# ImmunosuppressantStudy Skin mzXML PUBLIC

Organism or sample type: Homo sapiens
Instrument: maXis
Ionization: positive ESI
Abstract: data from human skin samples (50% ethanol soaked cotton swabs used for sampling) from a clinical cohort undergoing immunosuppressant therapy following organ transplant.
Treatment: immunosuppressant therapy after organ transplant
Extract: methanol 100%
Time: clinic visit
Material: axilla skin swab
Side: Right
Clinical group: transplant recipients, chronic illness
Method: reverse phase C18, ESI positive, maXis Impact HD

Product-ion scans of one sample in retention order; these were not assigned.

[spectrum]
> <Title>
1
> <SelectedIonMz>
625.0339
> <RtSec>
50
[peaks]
623.031 [36%]; 622.028 [100%]; 558.015 [5%]; 541.009 [4%]; 540.005 [15%]; 477.989 [7%]; 475.993 [5%]

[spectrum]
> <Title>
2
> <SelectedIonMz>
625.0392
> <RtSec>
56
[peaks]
623.031 [31%]; 622.029 [100%]; 558.015 [5%]; 541.008 [6%]; 540.005 [15%]; 477.989 [6%]; 475.995 [5%]; 455.987 [5%]; 393.971 [4%]

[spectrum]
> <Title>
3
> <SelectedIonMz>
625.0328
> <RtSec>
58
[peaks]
623.031 [33%]; 622.029 [100%]; 558.017 [6%]; 541.007 [5%]; 540.005 [15%]; 477.990 [8%]; 475.993 [4%]; 393.969 [5%]

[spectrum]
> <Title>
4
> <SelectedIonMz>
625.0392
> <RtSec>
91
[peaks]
623.031 [34%]; 622.029 [100%]; 558.016 [4%]; 541.010 [4%]; 540.006 [14%]; 477.989 [7%]; 475.994 [4%]; 331.954 [4%]

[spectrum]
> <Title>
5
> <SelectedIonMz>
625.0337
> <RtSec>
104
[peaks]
623.032 [34%]; 622.029 [100%]; 558.015 [6%]; 540.006 [18%]; 477.991 [6%]; 475.993 [5%]; 393.968 [4%]

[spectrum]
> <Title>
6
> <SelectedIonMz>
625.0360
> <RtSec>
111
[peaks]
623.031 [35%]; 622.028 [100%]; 558.017 [5%]; 541.011 [5%]; 540.005 [17%]; 477.988 [7%]; 475.993 [5%]; 455.985 [5%]; 393.971 [4%]

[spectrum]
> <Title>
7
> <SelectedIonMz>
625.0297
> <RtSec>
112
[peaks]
623.031 [34%]; 622.029 [100%]; 558.015 [7%]; 541.007 [4%]; 540.006 [15%]; 477.989 [6%]; 393.970 [6%]

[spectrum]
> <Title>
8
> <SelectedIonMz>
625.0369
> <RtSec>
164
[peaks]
623.030 [40%]; 622.029 [100%]; 558.017 [6%]; 541.010 [5%]; 540.005 [16%]; 477.989 [6%]; 475.993 [5%]; 393.970 [6%]

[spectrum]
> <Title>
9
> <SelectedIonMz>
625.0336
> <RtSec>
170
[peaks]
623.031 [34%]; 622.029 [100%]; 558.019 [5%]; 540.005 [17%]; 477.990 [6%]; 475.993 [4%]

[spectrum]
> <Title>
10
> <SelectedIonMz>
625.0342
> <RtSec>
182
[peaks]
623.032 [36%]; 622.029 [100%]; 558.016 [7%]; 541.006 [4%]; 540.005 [17%]; 477.989 [9%]; 455.989 [4%]; 393.969 [4%]

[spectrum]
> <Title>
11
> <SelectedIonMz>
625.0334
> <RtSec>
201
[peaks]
623.031 [39%]; 622.028 [100%]; 558.016 [6%]; 541.009 [4%]; 540.006 [16%]; 477.988 [6%]; 475.995 [5%]; 455.988 [4%]; 393.970 [5%]

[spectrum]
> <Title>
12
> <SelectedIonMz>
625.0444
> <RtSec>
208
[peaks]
623.031 [39%]; 622.029 [100%]; 558.015 [5%]; 541.006 [5%]; 540.006 [17%]; 477.989 [6%]

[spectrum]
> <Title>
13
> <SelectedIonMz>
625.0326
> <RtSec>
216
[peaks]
623.030 [36%]; 622.028 [100%]; 558.019 [5%]; 541.010 [5%]; 540.005 [18%]; 477.991 [7%]; 475.994 [4%]; 393.971 [5%]; 331.953 [4%]

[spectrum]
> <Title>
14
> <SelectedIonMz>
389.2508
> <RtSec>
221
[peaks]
389.251 [100%]; 387.216 [7%]; 331.227 [6%]; 320.664 [6%]; 176.989 [6%]; 149.022 [11%]; 123.082 [7%]; 113.053 [7%]

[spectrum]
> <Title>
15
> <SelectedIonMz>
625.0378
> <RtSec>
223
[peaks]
623.031 [48%]; 622.028 [100%]; 558.016 [7%]; 541.007 [5%]; 540.006 [16%]; 477.988 [9%]; 475.995 [6%]; 413.977 [4%]; 393.969 [6%]

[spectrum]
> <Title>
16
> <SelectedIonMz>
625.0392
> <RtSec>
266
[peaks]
623.031 [40%]; 622.028 [100%]; 558.016 [6%]; 541.009 [7%]; 540.006 [17%]; 477.988 [7%]; 475.994 [5%]; 455.986 [7%]; 393.970 [5%]

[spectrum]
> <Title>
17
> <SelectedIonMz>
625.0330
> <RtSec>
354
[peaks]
623.032 [34%]; 622.029 [100%]; 558.017 [8%]; 540.004 [14%]; 477.990 [7%]; 475.993 [6%]; 455.987 [4%]; 393.972 [6%]; 351.957 [4%]

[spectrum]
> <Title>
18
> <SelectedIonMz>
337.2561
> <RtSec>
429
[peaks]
337.256 [16%]; 227.127 [5%]; 224.128 [100%]; 221.110 [6%]; 195.094 [7%]; 152.108 [5%]; 121.041 [6%]; 119.068 [5%]; 109.055 [5%]; 95.088 [6%]

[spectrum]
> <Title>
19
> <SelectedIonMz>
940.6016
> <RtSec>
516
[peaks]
940.599 [100%]; 937.663 [5%]; 661.415 [4%]; 640.312 [6%]; 565.235 [5%]; 529.309 [6%]; 528.298 [6%]; 463.298 [5%]; 163.119 [6%]; 135.001 [4%]

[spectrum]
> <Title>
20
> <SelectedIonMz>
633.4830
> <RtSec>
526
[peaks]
633.483 [100%]; 631.495 [18%]; 368.180 [11%]; 348.227 [17%]; 347.219 [61%]; 263.125 [10%]; 233.117 [11%]; 211.095 [77%]; 165.092 [16%]; 95.087 [11%]

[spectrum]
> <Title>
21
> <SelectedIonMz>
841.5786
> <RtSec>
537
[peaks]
839.652 [43%]; 417.250 [39%]; 359.216 [40%]; 349.258 [32%]; 261.171 [51%]; 233.175 [63%]; 203.128 [79%]; 175.130 [38%]; 157.122 [30%]; 87.046 [100%]

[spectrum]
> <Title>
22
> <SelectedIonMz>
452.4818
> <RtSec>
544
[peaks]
452.482 [100%]; 394.452 [8%]; 336.193 [8%]; 249.114 [9%]; 228.235 [7%]; 209.156 [8%]; 209.077 [10%]; 202.083 [8%]; 200.203 [14%]; 88.082 [9%]

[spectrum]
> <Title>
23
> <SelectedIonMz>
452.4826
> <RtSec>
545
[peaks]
452.483 [100%]; 254.245 [8%]; 201.210 [10%]; 200.205 [9%]; 195.973 [11%]; 184.892 [8%]; 152.007 [7%]; 125.101 [8%]; 123.083 [7%]; 95.089 [7%]

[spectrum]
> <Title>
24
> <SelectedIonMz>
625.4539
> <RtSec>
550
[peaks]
623.032 [43%]; 622.963 [11%]; 622.028 [100%]; 621.415 [11%]; 558.010 [15%]; 540.006 [20%]; 477.985 [12%]; 343.225 [10%]; 211.086 [10%]; 117.090 [16%]

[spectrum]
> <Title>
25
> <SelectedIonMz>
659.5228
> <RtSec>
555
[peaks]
659.520 [30%]; 657.538 [25%]; 349.223 [13%]; 348.225 [30%]; 347.218 [100%]; 346.246 [19%]; 345.240 [30%]; 319.191 [19%]; 297.138 [13%]; 89.062 [15%]

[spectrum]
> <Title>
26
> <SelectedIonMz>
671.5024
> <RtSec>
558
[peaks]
671.503 [72%]; 669.923 [10%]; 669.432 [15%]; 617.459 [9%]; 250.110 [14%]; 249.110 [100%]; 223.093 [9%]; 177.090 [12%]; 133.087 [9%]; 123.046 [9%]

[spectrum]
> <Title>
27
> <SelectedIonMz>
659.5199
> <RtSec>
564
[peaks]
659.519 [20%]; 657.540 [9%]; 348.222 [20%]; 347.219 [100%]; 345.202 [12%]; 319.186 [12%]; 310.277 [9%]; 309.280 [15%]; 267.173 [9%]; 209.084 [9%]

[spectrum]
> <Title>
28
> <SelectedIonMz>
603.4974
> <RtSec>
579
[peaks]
603.491 [21%]; 329.169 [5%]; 312.995 [5%]; 295.058 [4%]; 286.063 [5%]; 265.170 [6%]; 264.167 [7%]; 263.162 [100%]; 191.108 [4%]; 105.007 [5%]

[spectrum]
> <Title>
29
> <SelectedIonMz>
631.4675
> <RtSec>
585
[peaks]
631.463 [52%]; 629.598 [11%]; 320.194 [9%]; 283.261 [10%]; 264.167 [13%]; 263.165 [23%]; 253.144 [10%]; 251.092 [8%]; 234.083 [11%]; 233.077 [100%]

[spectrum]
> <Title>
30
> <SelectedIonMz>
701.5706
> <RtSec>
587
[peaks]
701.569 [36%]; 699.458 [15%]; 698.438 [14%]; 631.472 [69%]; 363.216 [13%]; 362.235 [20%]; 361.236 [100%]; 317.171 [12%]; 309.281 [22%]; 233.076 [37%]
